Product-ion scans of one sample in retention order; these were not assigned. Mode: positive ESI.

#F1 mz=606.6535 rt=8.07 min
109.1072 / 5%, 140.1489 / 2%, 141.1536 / 2%, 160.0873 / 3%, 187.0381 / 2%, 200.9181 / 2%, 233.1212 / 2%, 253.1662 / 2%, 267.2649 / 9%, 281.2678 / 3%, 284.3349 / 5%, 285.3350 / 2%, 296.3277 / 6%, 297.3370 / 2%, 300.3165 / 2%, 323.3297 / 12%, 324.3315 / 4%, 326.1488 / 2%, 326.3449 / 2%, 340.3953 / 5%, 352.3911 / 8%, 356.3920 / 2%, 357.2775 / 2%, 387.9783 / 2%, 393.2605 / 3%, 590.6118 / 3%, 590.6564 / 5%, 603.5101 / 2%, 604.4053 / 4%, 604.5606 / 2%, 604.6408 / 4%, 604.6837 / 3%, 606.6539 / 100%

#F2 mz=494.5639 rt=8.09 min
119.0922 / 1%, 123.1193 / 1%, 147.1210 / 1%, 151.1505 / 1%, 153.1269 / 2%, 155.1113 / 2%, 165.1151 / 1%, 165.1628 / 2%, 189.1613 / 1%, 202.1128 / 1%, 211.2129 / 1%, 212.2040 / 1%, 212.2363 / 1%, 217.0876 / 1%, 222.1943 / 1%, 226.2196 / 1%, 239.1062 / 2%, 240.2644 / 4%, 242.2911 / 3%, 243.2758 / 1%, 268.2893 / 1%, 283.3160 / 1%, 284.3347 / 2%, 289.0563 / 2%, 301.3043 / 1%, 342.0729 / 2%, 350.3373 / 2%, 382.2341 / 1%, 396.3832 / 4%, 415.1761 / 1%, 439.2351 / 2%, 451.3147 / 3%, 478.5377 / 2%, 492.4814 / 2%, 492.5463 / 4%, 494.5624 / 100%

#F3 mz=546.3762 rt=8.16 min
97.0736 / 6%, 123.0875 / 7%, 137.0633 / 9%, 151.0788 / 8%, 155.0750 / 15%, 165.0538 / 14%, 177.1070 / 7%, 183.0669 / 43%, 185.0878 / 8%, 207.0608 / 7%, 209.0789 / 19%, 215.1722 / 7%, 219.1206 / 6%, 243.0839 / 7%, 255.1626 / 8%, 267.2638 / 8%, 287.8436 / 7%, 298.3636 / 7%, 312.3641 / 8%, 326.3734 / 9%, 329.1737 / 7%, 345.2430 / 6%, 362.0589 / 6%, 377.1975 / 7%, 378.1191 / 7%, 432.2302 / 9%, 434.2481 / 44%, 435.2579 / 18%, 437.2081 / 12%, 489.2840 / 7%, 489.3241 / 17%, 543.4142 / 10%, 543.4520 / 12%, 544.3687 / 19%, 544.4387 / 11%, 546.3730 / 100%

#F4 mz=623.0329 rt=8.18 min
269.9387 / 5%, 289.9439 / 7%, 291.9388 / 4%, 329.9578 / 4%, 331.9527 / 9%, 351.9591 / 7%, 352.9431 / 4%, 353.9556 / 4%, 393.9702 / 20%, 395.9646 / 4%, 413.9743 / 14%, 415.9695 / 14%, 455.9859 / 20%, 457.9839 / 5%, 475.9933 / 20%, 477.9891 / 34%, 478.9915 / 5%, 540.0062 / 96%, 541.0095 / 10%, 558.0168 / 32%, 620.7092 / 10%, 623.0321 / 100%

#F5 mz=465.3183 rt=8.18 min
105.0783 / 33%, 149.0224 / 73%, 177.1287 / 35%, 201.0142 / 53%, 214.2591 / 36%, 224.0928 / 27%, 241.0724 / 51%, 242.2915 / 32%, 257.3027 / 39%, 281.1153 / 32%, 284.3276 / 30%, 293.3108 / 30%, 296.3233 / 37%, 300.3124 / 29%, 308.0267 / 35%, 353.1924 / 33%, 356.3886 / 27%, 377.1953 / 29%, 406.9452 / 34%, 444.2793 / 37%, 463.3066 / 50%, 463.5030 / 49%, 465.3156 / 100%

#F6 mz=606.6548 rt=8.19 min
110.1065 / 1%, 135.0814 / 1%, 159.0861 / 3%, 186.1127 / 1%, 188.1428 / 1%, 189.1129 / 2%, 242.1171 / 2%, 266.1445 / 2%, 267.2668 / 6%, 268.2684 / 2%, 281.8980 / 1%, 284.3348 / 3%, 288.1205 / 2%, 294.3209 / 1%, 296.3322 / 3%, 297.3411 / 1%, 299.0574 / 1%, 300.3334 / 1%, 323.3248 / 6%, 324.3623 / 1%, 340.3873 / 3%, 352.3901 / 7%, 353.3958 / 2%, 354.3606 / 1%, 373.2185 / 1%, 385.2530 / 1%, 485.3581 / 2%, 534.6024 / 1%, 536.5844 / 2%, 546.3755 / 2%, 569.4404 / 1%, 590.6447 / 2%, 591.6722 / 2%, 604.6375 / 5%, 604.6749 / 4%, 606.6534 / 100%

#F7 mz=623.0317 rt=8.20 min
245.9374 / 4%, 269.9369 / 6%, 287.9490 / 4%, 289.9446 / 6%, 290.9326 / 4%, 291.9391 / 4%, 329.9578 / 4%, 331.9546 / 9%, 333.9478 / 4%, 351.9593 / 7%, 353.9535 / 5%, 373.9626 / 4%, 393.9720 / 19%, 413.9778 / 14%, 415.9723 / 12%, 455.9876 / 19%, 457.9835 / 7%, 475.9944 / 22%, 477.9895 / 43%, 478.9899 / 5%, 540.0059 / 100%, 541.0091 / 12%, 558.0167 / 33%, 559.0198 / 4%, 620.7049 / 9%, 623.0319 / 98%

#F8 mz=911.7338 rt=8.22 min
207.1001 / 6%, 305.9756 / 3%, 319.1487 / 1%, 326.3775 / 9%, 327.3845 / 3%, 335.2219 / 2%, 377.2612 / 1%, 501.3531 / 6%, 502.3556 / 2%, 527.3702 / 7%, 528.3752 / 3%, 573.3773 / 2%, 577.5220 / 3%, 578.5233 / 3%, 599.3893 / 2%, 599.5020 / 4%, 600.5019 / 2%, 629.4508 / 2%, 630.4390 / 1%, 671.5283 / 2%, 683.4825 / 1%, 713.5613 / 1%, 771.6086 / 2%, 781.5958 / 11%, 782.6019 / 9%, 783.6122 / 100%, 784.6163 / 50%, 785.6196 / 13%, 786.6268 / 3%, 825.6582 / 3%, 826.6618 / 2%, 893.7211 / 2%, 895.7482 / 3%, 909.5058 / 1%, 909.7145 / 4%, 911.7335 / 9%

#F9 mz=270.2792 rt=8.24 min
96.0950 / 4%, 110.0943 / 3%, 122.0658 / 5%, 145.1106 / 4%, 147.1170 / 4%, 169.1807 / 4%, 172.0930 / 7%, 210.9260 / 4%, 224.0973 / 3%, 230.1407 / 5%, 252.2685 / 14%, 253.2701 / 5%, 254.2400 / 4%, 254.2869 / 5%, 270.2780 / 100%

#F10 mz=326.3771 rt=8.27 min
95.0891 / 2%, 97.1049 / 2%, 109.1070 / 2%, 117.0951 / 2%, 132.0826 / 2%, 152.1548 / 2%, 172.1800 / 2%, 183.1175 / 2%, 184.0748 / 5%, 187.0923 / 1%, 195.1168 / 1%, 199.1136 / 2%, 206.1930 / 4%, 209.1588 / 2%, 254.1951 / 2%, 279.3057 / 1%, 284.2939 / 3%, 284.3297 / 27%, 285.2827 / 2%, 285.3332 / 5%, 306.3119 / 4%, 310.3133 / 2%, 324.3238 / 10%, 326.3761 / 100%

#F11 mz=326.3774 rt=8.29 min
116.9896 / 2%, 124.1248 / 2%, 125.0022 / 2%, 161.0818 / 2%, 178.1668 / 2%, 184.0731 / 5%, 185.1402 / 2%, 185.1751 / 2%, 186.2235 / 2%, 207.1963 / 2%, 226.2331 / 2%, 247.2425 / 2%, 256.2665 / 2%, 259.1726 / 2%, 272.2823 / 2%, 284.3264 / 11%, 324.3345 / 3%, 326.3766 / 100%

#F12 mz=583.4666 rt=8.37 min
137.1011 / 7%, 147.1164 / 8%, 154.0511 / 6%, 159.0370 / 6%, 159.0908 / 6%, 162.1300 / 6%, 163.1523 / 8%, 170.1201 / 7%, 192.1444 / 7%, 194.1114 / 7%, 236.1275 / 41%, 238.1081 / 33%, 252.1378 / 13%, 254.1340 / 22%, 255.1505 / 7%, 256.1110 / 8%, 284.9547 / 7%, 293.1631 / 7%, 296.3282 / 24%, 299.3051 / 10%, 314.3070 / 7%, 324.3627 / 13%, 325.3722 / 7%, 326.3057 / 10%, 328.3605 / 10%, 352.3836 / 14%, 383.2435 / 7%, 394.2616 / 7%, 497.2768 / 7%, 539.3079 / 8%, 548.5701 / 7%, 558.0081 / 10%, 562.6277 / 15%, 580.5849 / 12%, 580.6403 / 100%, 581.6408 / 78%

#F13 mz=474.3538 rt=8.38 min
115.0511 / 2%, 129.0722 / 2%, 136.0515 / 2%, 137.1006 / 2%, 137.1402 / 1%, 145.1065 / 1%, 150.1190 / 1%, 160.1080 / 1%, 165.1077 / 2%, 168.1044 / 2%, 171.0176 / 3%, 179.1434 / 2%, 197.0741 / 1%, 206.0878 / 2%, 206.1955 / 2%, 215.0728 / 2%, 232.0939 / 3%, 234.1130 / 1%, 250.1018 / 5%, 251.0530 / 3%, 269.3215 / 1%, 298.2643 / 1%, 309.1279 / 2%, 347.1877 / 1%, 362.2289 / 51%, 363.2319 / 7%, 364.2425 / 1%, 413.2884 / 1%, 414.2655 / 1%, 415.3624 / 1%, 471.3710 / 1%, 472.2447 / 1%, 472.4796 / 2%, 474.3536 / 100%

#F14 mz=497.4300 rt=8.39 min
110.0848 / 5%, 111.1186 / 3%, 112.1188 / 4%, 119.0923 / 4%, 130.0539 / 7%, 139.0430 / 4%, 142.0840 / 3%, 149.0240 / 3%, 164.0841 / 3%, 171.0181 / 3%, 186.2169 / 4%, 212.2354 / 4%, 239.2407 / 5%, 240.2083 / 3%, 240.2731 / 6%, 242.2816 / 3%, 254.2961 / 4%, 268.2627 / 3%, 268.2978 / 3%, 271.3130 / 4%, 274.1177 / 3%, 296.3261 / 6%, 300.3297 / 11%, 311.1636 / 3%, 340.3949 / 5%, 341.2670 / 3%, 352.3586 / 3%, 385.1979 / 4%, 413.2638 / 7%, 467.3463 / 3%, 494.3094 / 3%, 494.5650 / 100%, 495.2939 / 8%, 495.4044 / 3%, 495.4609 / 3%, 495.5679 / 68%

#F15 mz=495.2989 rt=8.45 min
109.1047 / 1%, 155.1121 / 1%, 171.0197 / 1%, 239.2358 / 1%, 240.2662 / 1%, 242.2807 / 1%, 243.2863 / 1%, 268.2967 / 1%, 269.3043 / 1%, 270.3095 / 1%, 300.3237 / 1%, 363.1973 / 1%, 475.2532 / 1%, 492.5490 / 1%, 493.2253 / 1%, 493.5640 / 1%, 495.2982 / 100%

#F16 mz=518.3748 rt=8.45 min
249.0673 / 5%, 270.3164 / 2%, 305.1286 / 35%, 306.1320 / 4%, 307.1341 / 1%, 361.1918 / 100%, 362.1972 / 20%, 363.1940 / 4%, 417.2542 / 42%, 418.2531 / 10%, 419.2636 / 2%, 473.3183 / 12%, 474.3235 / 3%

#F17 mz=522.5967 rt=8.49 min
168.1551 / 1%, 183.1705 / 1%, 184.0696 / 1%, 239.2399 / 1%, 256.2966 / 1%, 267.2733 / 1%, 268.2979 / 4%, 269.3034 / 1%, 270.3164 / 6%, 271.3233 / 2%, 272.2909 / 1%, 284.3303 / 1%, 291.1187 / 1%, 296.3295 / 4%, 297.3351 / 1%, 300.3305 / 1%, 306.1218 / 1%, 340.3907 / 1%, 341.3839 / 1%, 347.1723 / 1%, 348.1787 / 1%, 349.1802 / 1%, 361.1874 / 1%, 362.1881 / 1%, 474.3177 / 1%, 481.2791 / 10%, 482.2835 / 3%, 506.5604 / 1%, 507.5493 / 1%, 507.5880 / 1%, 520.4945 / 1%, 520.5760 / 4%, 522.5943 / 100%

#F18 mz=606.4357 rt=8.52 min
149.0972 / 13%, 189.1264 / 10%, 190.1230 / 16%, 216.1378 / 6%, 217.1235 / 52%, 235.1331 / 35%, 258.1485 / 62%, 259.1539 / 12%, 267.2725 / 14%, 276.1590 / 100%, 277.1661 / 23%, 284.3295 / 11%, 294.1662 / 6%, 295.3047 / 6%, 296.3346 / 20%, 297.3358 / 6%, 304.1504 / 15%, 322.1655 / 59%, 323.1689 / 9%, 323.3317 / 16%, 336.1822 / 42%, 337.1830 / 11%, 340.3897 / 8%, 352.3911 / 11%, 364.1723 / 19%, 365.1780 / 8%, 382.1847 / 8%, 434.2888 / 39%, 435.2995 / 14%, 436.2903 / 6%, 494.3084 / 15%, 590.6267 / 7%, 590.6600 / 8%, 604.6345 / 9%, 604.6799 / 12%, 606.4350 / 23%

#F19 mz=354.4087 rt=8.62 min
312.3269 / 13%, 313.3282 / 3%, 352.3579 / 1%, 352.3975 / 1%, 354.4084 / 100%

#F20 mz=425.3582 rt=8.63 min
99.0479 / 4%, 126.0941 / 4%, 146.1012 / 5%, 158.1182 / 3%, 170.1503 / 3%, 183.1167 / 3%, 224.1861 / 3%, 229.1908 / 3%, 255.2879 / 4%, 271.3173 / 3%, 272.2633 / 5%, 272.2928 / 12%, 277.2033 / 3%, 296.2876 / 3%, 300.3274 / 5%, 310.3495 / 4%, 313.2530 / 3%, 313.3344 / 4%, 326.3860 / 3%, 337.1934 / 4%, 338.3796 / 23%, 339.3766 / 4%, 340.4061 / 3%, 343.2933 / 4%, 352.3886 / 4%, 356.3861 / 14%, 357.3976 / 6%, 379.3749 / 3%, 389.3947 / 3%, 423.3234 / 3%, 425.3610 / 100%

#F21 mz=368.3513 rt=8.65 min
95.0958 / 3%, 107.0347 / 2%, 116.0735 / 3%, 123.0784 / 2%, 138.1308 / 2%, 238.1097 / 2%, 255.1752 / 2%, 268.3022 / 8%, 280.2999 / 43%, 281.3046 / 9%, 282.3168 / 22%, 283.2995 / 2%, 283.3269 / 4%, 285.0083 / 2%, 296.3311 / 13%, 297.3309 / 5%, 298.3078 / 26%, 299.3115 / 4%, 300.2922 / 4%, 301.2910 / 2%, 308.3278 / 12%, 309.3391 / 2%, 312.2817 / 4%, 312.3257 / 68%, 322.3506 / 3%, 324.3307 / 5%, 326.3387 / 10%, 338.3403 / 29%, 339.0427 / 2%, 339.3514 / 4%, 348.3183 / 2%, 352.3507 / 3%, 352.3950 / 9%, 366.1294 / 2%, 366.4059 / 15%, 368.3503 / 100%

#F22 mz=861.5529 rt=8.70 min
107.0543 / 3%, 149.0627 / 6%, 163.1143 / 10%, 164.1156 / 2%, 205.1222 / 2%, 219.1748 / 7%, 220.1778 / 2%, 267.1222 / 6%, 323.1872 / 2%, 365.1917 / 2%, 415.1732 / 100%, 416.1782 / 24%, 417.1824 / 4%, 471.2362 / 87%, 472.2396 / 26%, 473.2406 / 6%, 527.2997 / 78%, 528.3017 / 23%, 529.3072 / 4%, 563.2265 / 20%, 564.2316 / 7%, 581.2374 / 13%, 582.2418 / 5%, 583.2440 / 2%, 583.3629 / 7%, 584.3681 / 2%, 619.2908 / 11%, 620.2911 / 7%, 637.2993 / 5%, 638.3012 / 2%, 675.3553 / 11%, 676.3571 / 6%, 731.4166 / 9%, 732.4178 / 4%, 787.4703 / 2%, 861.5594 / 3%

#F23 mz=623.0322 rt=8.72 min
125.9970 / 4%, 269.9391 / 4%, 287.9496 / 4%, 289.9444 / 7%, 291.9382 / 4%, 329.9577 / 4%, 331.9536 / 11%, 333.9480 / 5%, 351.9613 / 8%, 352.9447 / 4%, 353.9561 / 7%, 393.9707 / 21%, 395.9664 / 4%, 413.9770 / 12%, 415.9712 / 15%, 455.9873 / 19%, 457.9854 / 5%, 475.9944 / 22%, 477.9897 / 38%, 540.0064 / 94%, 541.0062 / 14%, 558.0181 / 37%, 559.0197 / 4%, 620.7073 / 25%, 623.0327 / 100%

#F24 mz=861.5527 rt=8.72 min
149.0603 / 7%, 163.1159 / 12%, 180.1722 / 3%, 208.2060 / 6%, 219.1742 / 11%, 259.1677 / 15%, 267.1220 / 11%, 268.1212 / 2%, 314.1706 / 2%, 323.1854 / 3%, 365.2047 / 2%, 378.1871 / 3%, 415.1736 / 100%, 416.1794 / 32%, 417.1770 / 4%, 441.3015 / 2%, 471.2347 / 83%, 472.2407 / 19%, 473.2421 / 4%, 527.2988 / 78%, 528.3020 / 34%, 529.3029 / 5%, 563.1672 / 3%, 563.2294 / 21%, 564.2292 / 8%, 581.2391 / 11%, 582.2484 / 3%, 583.3640 / 6%, 619.2933 / 9%, 620.2902 / 8%, 637.2950 / 3%, 675.3484 / 8%, 676.3474 / 4%, 731.4191 / 7%, 732.4157 / 4%, 861.5538 / 6%

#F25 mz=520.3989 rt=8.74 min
95.0875 / 2%, 107.0925 / 2%, 149.0988 / 20%, 162.1288 / 2%, 163.0806 / 2%, 163.1162 / 6%, 164.1176 / 2%, 181.1240 / 4%, 190.1244 / 12%, 191.1083 / 37%, 192.1104 / 6%, 193.1215 / 3%, 208.0618 / 2%, 208.1325 / 3%, 209.1156 / 11%, 210.1227 / 2%, 219.1007 / 4%, 219.1761 / 1%, 232.1330 / 14%, 233.1353 / 5%, 237.1151 / 2%, 239.2340 / 2%, 250.1434 / 100%, 251.1491 / 18%, 252.1476 / 2%, 267.2679 / 2%, 268.3020 / 3%, 270.3162 / 15%, 278.1406 / 25%, 296.1483 / 20%, 297.1471 / 4%, 408.2775 / 13%, 409.2713 / 2%, 517.4780 / 2%, 518.5734 / 3%, 520.3950 / 18%

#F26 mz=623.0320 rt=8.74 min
125.9949 / 4%, 269.9373 / 5%, 289.9428 / 4%, 290.9283 / 4%, 311.9484 / 4%, 329.9575 / 4%, 331.9533 / 10%, 351.9604 / 8%, 352.9420 / 4%, 353.9553 / 5%, 373.9626 / 4%, 393.9702 / 20%, 395.9659 / 5%, 413.9747 / 12%, 415.9722 / 15%, 455.9834 / 17%, 457.9803 / 8%, 475.9917 / 24%, 477.9876 / 38%, 478.9881 / 5%, 540.0049 / 98%, 541.0076 / 14%, 558.0160 / 33%, 559.0202 / 4%, 620.7053 / 22%, 623.0318 / 100%

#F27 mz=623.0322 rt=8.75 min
125.9951 / 4%, 269.9367 / 5%, 287.9472 / 4%, 289.9431 / 9%, 290.9260 / 4%, 291.9388 / 6%, 311.9496 / 3%, 329.9591 / 4%, 331.9537 / 16%, 333.9492 / 4%, 351.9594 / 10%, 352.9442 / 4%, 353.9545 / 5%, 371.9664 / 4%, 373.9634 / 5%, 393.9704 / 25%, 395.9664 / 6%, 413.9757 / 16%, 415.9717 / 16%, 455.9873 / 25%, 457.9814 / 6%, 475.9942 / 24%, 477.9895 / 40%, 478.9890 / 5%, 495.9990 / 3%, 540.0055 / 100%, 541.0089 / 13%, 558.0174 / 40%, 559.0183 / 4%, 620.7067 / 25%, 623.0319 / 88%

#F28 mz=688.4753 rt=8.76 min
188.1460 / 2%, 216.0999 / 2%, 216.1367 / 4%, 234.1516 / 2%, 235.1579 / 2%, 244.1352 / 6%, 251.0908 / 12%, 260.1250 / 3%, 262.1435 / 4%, 272.1266 / 3%, 278.1380 / 2%, 280.1545 / 4%, 288.1200 / 1%, 290.1352 / 3%, 306.1350 / 3%, 308.1495 / 18%, 309.1515 / 4%, 326.1673 / 2%, 404.1967 / 3%, 405.2036 / 2%, 433.2544 / 4%, 516.3260 / 15%, 517.3346 / 7%, 572.3854 / 2%, 574.3349 / 4%, 575.3402 / 2%, 576.3466 / 9%, 577.3467 / 3%, 578.3548 / 2%, 626.4462 / 3%, 628.4534 / 24%, 629.4514 / 9%, 630.4626 / 2%, 632.4433 / 1%, 686.4600 / 12%, 688.4748 / 100%

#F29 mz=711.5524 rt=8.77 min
149.0468 / 5%, 177.0502 / 8%, 181.0499 / 8%, 210.0750 / 9%, 216.1411 / 5%, 234.1514 / 10%, 244.1323 / 20%, 246.1485 / 10%, 251.1025 / 5%, 256.0815 / 5%, 262.1447 / 22%, 265.1376 / 8%, 280.1543 / 19%, 282.2753 / 5%, 290.1404 / 18%, 298.1713 / 5%, 308.1471 / 100%, 309.1548 / 21%, 324.2663 / 5%, 325.1601 / 5%, 326.1587 / 11%, 333.2160 / 5%, 336.1559 / 8%, 363.2122 / 5%, 364.2093 / 12%, 365.2038 / 6%, 368.1977 / 9%, 451.3146 / 5%, 474.3835 / 12%, 475.3789 / 7%, 480.3261 / 6%, 494.3612 / 6%, 495.2745 / 5%, 610.4754 / 8%, 694.6719 / 5%, 696.6336 / 7%

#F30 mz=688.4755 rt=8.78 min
184.0747 / 3%, 194.1944 / 3%, 216.0994 / 4%, 216.1445 / 2%, 218.1529 / 2%, 234.1438 / 2%, 244.1354 / 5%, 262.1060 / 2%, 262.1467 / 7%, 280.1529 / 4%, 288.1192 / 3%, 290.1394 / 5%, 291.1398 / 2%, 306.1336 / 2%, 308.1461 / 16%, 309.1532 / 4%, 310.1593 / 2%, 326.1593 / 4%, 327.1633 / 2%, 404.2002 / 6%, 514.3105 / 3%, 516.3274 / 12%, 517.3355 / 5%, 572.3996 / 2%, 574.3450 / 4%, 575.3434 / 3%, 576.3516 / 9%, 577.3646 / 3%, 626.4509 / 4%, 628.4547 / 21%, 629.4700 / 6%, 630.4540 / 3%, 632.4286 / 2%, 632.4622 / 2%, 686.4584 / 12%, 688.4763 / 100%

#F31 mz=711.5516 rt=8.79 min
109.1042 / 6%, 200.0982 / 5%, 210.0803 / 11%, 211.0681 / 12%, 216.1380 / 15%, 218.1576 / 13%, 244.1297 / 15%, 246.1451 / 7%, 247.1508 / 7%, 256.0875 / 6%, 262.1429 / 20%, 263.1536 / 10%, 272.1319 / 6%, 276.2654 / 8%, 279.1477 / 6%, 280.1653 / 7%, 281.1606 / 7%, 290.1377 / 22%, 302.1597 / 6%, 306.1297 / 11%, 308.1464 / 100%, 309.1503 / 14%, 326.1541 / 9%, 336.1366 / 7%, 340.2054 / 7%, 365.2107 / 8%, 368.2030 / 11%, 382.2197 / 5%, 402.2591 / 6%, 456.3686 / 7%, 474.3731 / 23%, 498.3413 / 10%, 551.3387 / 5%, 575.4991 / 6%, 607.3752 / 6%, 610.4601 / 14%

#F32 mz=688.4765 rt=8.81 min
107.0916 / 5%, 110.0759 / 6%, 157.1052 / 7%, 163.1518 / 5%, 184.0807 / 9%, 194.1913 / 15%, 197.0992 / 5%, 205.1566 / 5%, 212.2049 / 7%, 216.1379 / 19%, 228.0869 / 10%, 234.1467 / 5%, 244.1324 / 10%, 262.1483 / 6%, 290.1412 / 14%, 306.1284 / 6%, 307.1829 / 5%, 308.1492 / 7%, 313.2705 / 6%, 350.1664 / 7%, 439.2385 / 5%, 516.3244 / 14%, 517.3420 / 6%, 572.3851 / 6%, 574.3324 / 6%, 574.3652 / 7%, 576.3460 / 11%, 579.3339 / 5%, 610.4611 / 6%, 626.4338 / 5%, 628.4570 / 20%, 629.4625 / 16%, 645.3796 / 20%, 685.4349 / 9%, 686.4684 / 26%, 688.4731 / 100%

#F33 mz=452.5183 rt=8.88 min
95.0910 / 1%, 100.0753 / 1%, 109.1057 / 2%, 111.0625 / 1%, 123.0425 / 1%, 123.1187 / 1%, 182.0435 / 1%, 184.1091 / 1%, 186.1476 / 1%, 187.0123 / 1%, 187.0306 / 1%, 193.1855 / 1%, 200.2401 / 3%, 203.1390 / 1%, 211.1904 / 1%, 216.2529 / 1%, 225.1140 / 1%, 235.2069 / 1%, 239.2367 / 2%, 253.8339 / 1%, 270.3142 / 1%, 282.3171 / 3%, 283.3270 / 1%, 284.0795 / 1%, 284.3333 / 4%, 300.3243 / 24%, 301.3300 / 5%, 302.3230 / 1%, 328.3448 / 1%, 329.3580 / 1%, 338.3753 / 1%, 406.3825 / 1%, 437.4566 / 1%, 450.3984 / 1%, 452.5171 / 100%

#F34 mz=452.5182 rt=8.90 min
107.0926 / 1%, 110.0642 / 1%, 113.0650 / 1%, 115.0580 / 1%, 124.1286 / 1%, 127.1153 / 1%, 139.1207 / 1%, 151.0837 / 1%, 151.1395 / 1%, 170.1975 / 1%, 175.1567 / 1%, 187.0360 / 2%, 200.2431 / 3%, 209.0427 / 1%, 226.1173 / 1%, 235.2469 / 1%, 245.2344 / 1%, 256.2957 / 1%, 282.3131 / 2%, 282.3399 / 1%, 283.3143 / 1%, 284.3363 / 3%, 285.3325 / 1%, 300.3253 / 27%, 301.3280 / 4%, 312.3607 / 1%, 317.2397 / 1%, 328.3521 / 2%, 329.3599 / 1%, 356.2278 / 1%, 366.3743 / 1%, 376.3680 / 1%, 397.2098 / 1%, 435.1356 / 1%, 436.4500 / 1%, 452.5154 / 100%

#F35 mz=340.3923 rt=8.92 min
298.3465 / 1%, 320.3335 / 1%, 338.3408 / 2%, 340.3925 / 100%

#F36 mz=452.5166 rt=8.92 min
95.0896 / 1%, 135.1272 / 1%, 156.1458 / 1%, 157.1053 / 1%, 164.0806 / 1%, 164.1555 / 1%, 172.1446 / 1%, 187.0311 / 2%, 198.1844 / 1%, 200.2411 / 5%, 217.2084 / 1%, 227.1789 / 1%, 229.1819 / 1%, 282.3169 / 2%, 283.2796 / 1%, 284.3307 / 3%, 295.2388 / 1%, 298.3128 / 1%, 300.3245 / 29%, 301.3253 / 2%, 314.3362 / 1%, 328.3606 / 1%, 338.3682 / 1%, 340.3887 / 1%, 366.3387 / 1%, 366.4068 / 1%, 368.4046 / 1%, 373.3536 / 1%, 414.2859 / 1%, 417.1730 / 1%, 450.4789 / 1%, 452.5170 / 100%

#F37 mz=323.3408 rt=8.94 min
96.0864 / 4%, 97.1081 / 3%, 115.0793 / 3%, 121.0717 / 3%, 189.0883 / 3%, 247.1412 / 3%, 251.0558 / 3%, 255.1234 / 3%, 283.3208 / 3%, 321.2388 / 3%, 323.3401 / 100%

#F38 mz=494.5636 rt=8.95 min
98.9917 / 1%, 109.1067 / 3%, 110.1060 / 2%, 114.0879 / 1%, 119.0906 / 1%, 150.0258 / 1%, 158.1528 / 2%, 207.1768 / 2%, 222.1864 / 2%, 226.8983 / 1%, 231.0956 / 1%, 242.2782 / 1%, 254.2816 / 1%, 268.2969 / 2%, 271.0965 / 2%, 271.3190 / 1%, 272.0893 / 2%, 282.3214 / 2%, 295.2983 / 2%, 296.3310 / 5%, 300.3239 / 7%, 306.1434 / 1%, 313.0995 / 1%, 318.7934 / 2%, 351.3661 / 1%, 352.3906 / 2%, 381.7819 / 1%, 383.1781 / 2%, 383.2159 / 10%, 384.2272 / 2%, 397.1237 / 1%, 473.4516 / 2%, 478.5284 / 1%, 492.5276 / 2%, 492.5572 / 2%, 494.5623 / 100%

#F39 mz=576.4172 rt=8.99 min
206.1165 / 1%, 239.2348 / 2%, 251.0469 / 12%, 252.0513 / 2%, 267.2739 / 2%, 270.3114 / 4%, 271.3250 / 1%, 282.2799 / 1%, 296.2932 / 1%, 296.3334 / 3%, 307.1090 / 30%, 308.1141 / 6%, 312.3189 / 1%, 323.3279 / 3%, 326.3791 / 3%, 340.3923 / 1%, 363.1698 / 100%, 364.1754 / 19%, 365.1731 / 4%, 381.1759 / 3%, 419.2339 / 28%, 420.2354 / 15%, 421.2442 / 1%, 437.2411 / 1%, 466.3119 / 1%, 475.2976 / 9%, 476.2997 / 5%, 478.3119 / 2%, 574.4432 / 1%, 574.6363 / 1%, 576.4208 / 1%

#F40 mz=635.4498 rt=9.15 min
95.0885 / 2%, 123.1252 / 2%, 151.0791 / 2%, 187.1269 / 2%, 249.1079 / 2%, 270.3139 / 2%, 284.3347 / 2%, 296.2973 / 2%, 310.3134 / 2%, 310.3440 / 2%, 326.3828 / 4%, 335.1109 / 2%, 338.3715 / 2%, 340.3954 / 2%, 347.1773 / 2%, 356.3806 / 2%, 363.0661 / 2%, 368.3521 / 2%, 409.1786 / 5%, 411.1910 / 4%, 461.3066 / 2%, 465.2390 / 5%, 521.3056 / 19%, 522.2659 / 2%, 522.3067 / 8%, 523.3253 / 21%, 524.3227 / 8%, 525.3644 / 1%, 580.3846 / 3%, 618.7062 / 2%, 620.6277 / 2%, 632.6843 / 3%, 633.3652 / 2%, 633.4331 / 47%, 633.7096 / 2%, 635.4473 / 100%

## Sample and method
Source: Trachymyrmex septentrionalis
Acquired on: impact
Extract: dichloromethane-methanol 2:1
Material: ant
Treatment: Trichoderma sp. JKS1879
Title: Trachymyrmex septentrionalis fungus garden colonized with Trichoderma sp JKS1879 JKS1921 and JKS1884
